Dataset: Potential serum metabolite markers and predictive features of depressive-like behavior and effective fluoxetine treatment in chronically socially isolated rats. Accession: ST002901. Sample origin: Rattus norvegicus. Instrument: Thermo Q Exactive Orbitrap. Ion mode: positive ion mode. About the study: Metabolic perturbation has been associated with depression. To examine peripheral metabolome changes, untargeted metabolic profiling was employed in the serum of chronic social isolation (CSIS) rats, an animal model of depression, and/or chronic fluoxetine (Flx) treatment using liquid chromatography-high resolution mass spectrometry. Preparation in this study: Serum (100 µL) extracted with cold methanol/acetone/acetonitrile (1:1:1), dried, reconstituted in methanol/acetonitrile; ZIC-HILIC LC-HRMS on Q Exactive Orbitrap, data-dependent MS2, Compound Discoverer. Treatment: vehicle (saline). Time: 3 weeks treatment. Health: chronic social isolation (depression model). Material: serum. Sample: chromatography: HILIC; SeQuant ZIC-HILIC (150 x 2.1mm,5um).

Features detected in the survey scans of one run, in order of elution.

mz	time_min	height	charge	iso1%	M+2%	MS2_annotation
104.102	8.48	1.6e6	-	-	-
86.096	8.53	3.6e6	-	-	-	C5H12N+
814.557	8.53	3.2e6	1	48	-	C44H81NO10P+
105.104	8.53	2.3e6	-	-	-
720.587	8.53	1.8e6	1	50	-
159.112	8.59	9.5e6	-	-	-	C7H15N2O2+
830.552	8.59	3.3e6	1	46	14
133.098	8.59	1.8e6	-	-	-
132.102	8.64	9.0e8	1	7	-	C6H14NO2+
139.119	8.64	6.0e7	-	-	-
209.091	8.64	1.3e7	-	-	-	Kynurenine, C10H12N2O3 [M+H]+
87.100	8.64	7.2e6	-	-	-
138.115	8.64	2.6e6	-	-	-
114.066	8.69	5.1e8	1	5	-	C4H8N3O+
227.124	8.69	6.4e7	-	-	-	C8H15N6O2+
105.110	8.69	4.3e6	-	-	-
112.050	8.75	3.4e8	1	5	-
204.123	8.75	1.9e8	1	9	1
455.187	8.75	1.1e8	-	-	-	C18H27N6O8+
228.097	8.75	6.7e7	1	10	-	Deoxycytidine, C9H13N3O4 [M+H]+
238.099	8.75	5.7e6	1	13	31	Ketamine, C13H16ClNO [M+H]+
100.075	8.75	3.5e6	-	-	-
807.634	8.75	2.3e6	1	47	-
813.681	8.80	2.9e7	1	53	23
811.666	8.80	1.8e7	1	52	-
809.650	8.80	3.1e6	1	46	-
86.096	8.86	8.0e7	1	5	-	C5H12N+
92.110	8.86	7.8e6	-	-	-
785.650	8.86	2.9e6	1	55	-
148.096	8.86	2.3e6	-	-	-
799.666	8.86	2.3e6	1	52	-	C46H91N2O6P [M+H]+
146.117	8.91	2.5e7	1	6	-	C7H16NO2+
731.603	8.91	3.5e6	1	42	-
787.666	8.91	2.6e6	1	50	15
729.588	8.91	2.0e6	1	48	-
801.681	8.91	2.0e6	1	49	13
182.985	8.91	1.7e6	1	8	-
188.070	8.97	4.6e8	1	12	-
205.097	8.97	4.1e8	1	12	-
83.060	8.97	1.5e8	1	0	-
703.573	8.97	1.0e8	1	43	10
126.066	8.97	3.2e7	-	-	-
118.065	8.97	2.9e7	-	-	-
144.080	8.97	2.7e7	-	-	-	C10H10N+
258.108	8.97	2.1e7	-	-	-
159.091	8.97	2.0e7	-	-	-	C10H11N2+
132.081	8.97	1.5e7	-	-	-
701.557	8.97	1.2e7	1	39	-	SM 34:2;O2, C39H77N2O6P [M+H]+
81.045	8.97	7.5e6	-	-	-	C4H5N2+
689.557	8.97	4.4e6	-	-	-
130.065	8.97	3.4e6	-	-	-
95.060	8.97	3.1e6	-	-	-	C5H7N2+
203.139	8.97	1.7e6	1	15	-
171.112	9.02	9.1e6	-	-	-
100.075	9.02	3.6e6	-	-	-
608.463	9.02	2.7e6	-	-	-
544.339	9.08	1.9e8	1	31	5	LPC 20:4, C28H50NO7P [M+H]+
568.338	9.08	2.1e7	1	32	-	LPC 22:6, C30H50NO7P [M+H]+
60.481	9.08	1.0e7	-	-	-
550.385	9.08	9.5e6	1	32	-	LPC 20:1, C28H56NO7P [M+H]+
570.354	9.08	8.7e6	1	35	-
184.073	9.08	8.3e6	1	5	-	C5H15NO4P+
552.402	9.08	5.5e6	-	-	-
538.386	9.08	5.2e6	1	30	-	LPC 19:0, C27H56NO7P [M+H]+
572.370	9.08	4.4e6	-	-	-
130.086	9.08	4.1e6	1	3	-
60.593	9.08	3.2e6	-	-	-
580.432	9.08	1.8e6	-	-	-
524.370	9.13	2.7e8	1	29	5	LPC 18:0, C26H54NO7P [M+H]+
522.355	9.13	8.8e7	1	28	-	LPC 18:1, C26H52NO7P [M+H]+
548.370	9.13	7.7e6	1	29	-
520.339	9.19	2.5e8	1	29	-	LPC 18:2, C26H50NO7P [M+H]+
510.355	9.19	1.8e7	1	27	4
496.339	9.24	6.7e8	1	27	5	LPC 16:0, C24H50NO7P [M+H]+
150.058	9.24	8.7e7	1	5	5	Methionine, C5H11NO2S [M+H]+
133.032	9.24	1.5e7	1	5	4	C5H9O2S+
156.072	9.24	1.5e7	-	-	-
518.323	9.24	2.3e6	1	29	-	C26H49NO7P+
138.048	9.24	2.2e6	-	-	-
124.083	9.24	1.9e6	-	-	-
482.324	9.30	2.8e7	1	25	5
494.323	9.30	2.1e7	1	26	-
83.060	9.35	1.3e8	1	5	-
468.308	9.35	5.0e7	1	24	-	LPC 14:0, C22H46NO7P [M+H]+
508.375	9.35	2.5e7	1	28	-
560.333	9.35	9.9e6	1	30	-
118.086	9.35	6.4e6	-	-	-
510.392	9.35	4.5e6	-	-	-
262.164	9.35	3.2e6	-	-	-	CAR 5:0;O, C12H23NO5 [M+H]+
204.123	9.35	2.6e6	1	10	-	Acetylcarnitine, C9H17NO4 [M+H]+
482.360	9.41	3.0e7	1	26	4
186.112	9.41	7.6e6	1	9	-	C9H16NO3+
506.359	9.41	2.6e6	1	28	-	C26H52NO6P [M+H]+
146.117	9.41	1.9e6	-	-	-	C7H16NO2+
112.050	9.46	6.5e7	1	5	-
244.092	9.46	3.6e7	1	10	-
271.139	9.46	7.7e6	1	11	-	C11H19N4O4+
100.075	9.46	4.5e6	-	-	-
536.334	9.46	3.8e6	1	27	-
160.075	9.52	5.8e7	-	-	-
198.097	9.52	2.8e7	1	6	-
177.102	9.52	1.7e7	1	11	-
248.149	9.52	3.8e6	1	11	-	CAR 4:0;O, C11H21NO5 [M+H]+
150.112	9.52	3.6e6	-	-	-
95.060	9.52	2.9e6	-	-	-	C5H7N2+
180.086	9.52	1.6e6	-	-	-	C6H14NO5+
148.096	9.63	1.4e7	-	-	-	Hydroxyisoleucine, C6H13NO3 [M+H]+
261.144	9.63	7.6e6	1	11	-	C11H21N2O5+
167.048	9.63	4.5e6	-	-	-	C4H11N2O3S+
443.260	9.63	3.2e6	-	-	-
144.102	9.63	3.0e6	-	-	-
74.024	9.63	1.7e6	-	-	-
118.086	9.68	4.6e8	1	0	-
72.081	9.68	9.8e7	1	5	-
124.100	9.68	2.8e7	-	-	-
119.089	9.68	2.5e7	1	2	-
77.091	9.68	5.8e6	-	-	-
294.154	9.68	3.9e6	1	11	-	C12H24NO7+
96.081	9.68	2.0e6	-	-	-	C6H10N+
276.143	9.68	1.9e6	1	14	-	C12H22NO6+
132.102	9.73	1.9e7	1	6	-
141.113	9.73	5.5e6	1	6	-
713.065	9.73	4.2e6	-	-	-
315.111	9.73	3.8e6	-	-	-
711.068	9.73	3.8e6	-	-	-
715.062	9.73	3.4e6	-	-	-
60.056	9.73	3.1e6	-	-	-
119.016	9.73	2.2e6	-	-	-
136.042	9.73	2.1e6	-	-	-
717.058	9.73	2.0e6	-	-	-
709.070	9.73	1.9e6	-	-	-
81.045	9.79	7.3e6	-	-	-
158.112	9.79	2.6e6	-	-	-
158.125	9.79	2.2e6	-	-	-
158.117	9.84	6.5e8	1	9	-
315.227	9.84	1.1e7	-	-	-
159.114	9.84	2.1e6	-	-	-
247.128	9.84	2.0e6	1	9	-	C10H19N2O5+
157.097	9.90	1.3e7	1	6	2	C7H13N2O2+
413.136	9.90	4.2e6	-	-	-
95.060	9.90	2.8e6	-	-	-	C5H7N2+
248.148	9.90	2.4e6	-	-	-	CAR 4:0;O, C11H21NO5 [M+H]+
144.102	9.95	2.4e8	1	8	1
131.081	9.95	6.2e6	-	-	-	C5H11N2O2+
119.083	10.00	3.7e6	-	-	-
144.096	10.00	2.7e6	-	-	-
118.080	10.00	1.8e6	-	-	-
144.106	10.00	1.7e6	-	-	-
118.086	10.06	2.1e9	1	0	-
235.165	10.06	1.7e8	1	11	-
119.089	10.06	1.1e8	1	2	-
136.075	10.06	6.7e7	1	8	-	C8H10NO+
261.180	10.06	4.0e7	1	12	-
165.054	10.06	3.7e7	1	10	-	C9H9O3+
123.044	10.06	3.3e7	1	6	-
192.108	10.06	2.8e7	-	-	-
130.086	10.06	2.5e7	1	7	3	C6H12NO2+
183.084	10.06	2.2e7	-	-	-
119.049	10.06	1.5e7	-	-	-
145.099	10.06	7.5e6	-	-	-
174.084	10.06	3.8e6	-	-	-
130.067	10.06	3.7e6	-	-	-
121.064	10.06	2.4e6	-	-	-
84.081	10.06	1.8e6	1	9	-
191.104	10.06	1.8e6	-	-	-
91.054	10.06	1.7e6	-	-	-
119.089	10.11	9.5e7	1	3	-
198.097	10.11	1.2e7	-	-	-
118.083	10.11	1.1e7	-	-	-
118.093	10.11	3.3e6	-	-	-
140.068	10.11	3.2e6	-	-	-
118.066	10.11	2.4e6	-	-	-
255.133	10.11	1.8e6	-	-	-
138.055	10.16	8.9e7	1	8	-
83.060	10.16	8.2e7	-	-	-
70.065	10.16	5.7e6	-	-	-
257.146	10.16	3.6e6	-	-	-
110.020	10.16	2.0e6	-	-	-
177.134	10.21	9.7e6	1	6	-
116.070	10.27	6.1e8	1	0	-	C5H10NO2+
70.065	10.27	4.8e7	1	4	-
117.074	10.27	3.5e7	1	7	-
122.084	10.27	3.0e7	-	-	-
231.133	10.27	2.6e6	-	-	-	C10H19N2O4+
75.075	10.27	2.0e6	-	-	-
81.045	10.32	7.8e6	-	-	-
60.056	10.32	3.3e6	1	2	-
160.096	10.32	2.0e6	-	-	-
563.220	10.32	2.0e6	-	-	-
104.070	10.38	3.9e7	1	4	-
132.076	10.38	3.6e6	-	-	-
140.068	10.43	1.7e6	1	4	-
62.060	10.54	5.7e6	1	5	-
62.060	10.60	1.0e7	1	3	-
81.045	10.60	7.6e6	-	-	-
74.096	10.60	2.4e6	1	4	-
141.113	10.60	2.3e6	1	6	-
127.050	10.65	6.5e6	-	-	-	C5H7N2O2+
156.042	10.65	1.7e6	-	-	-
83.060	10.71	7.4e7	-	-	-
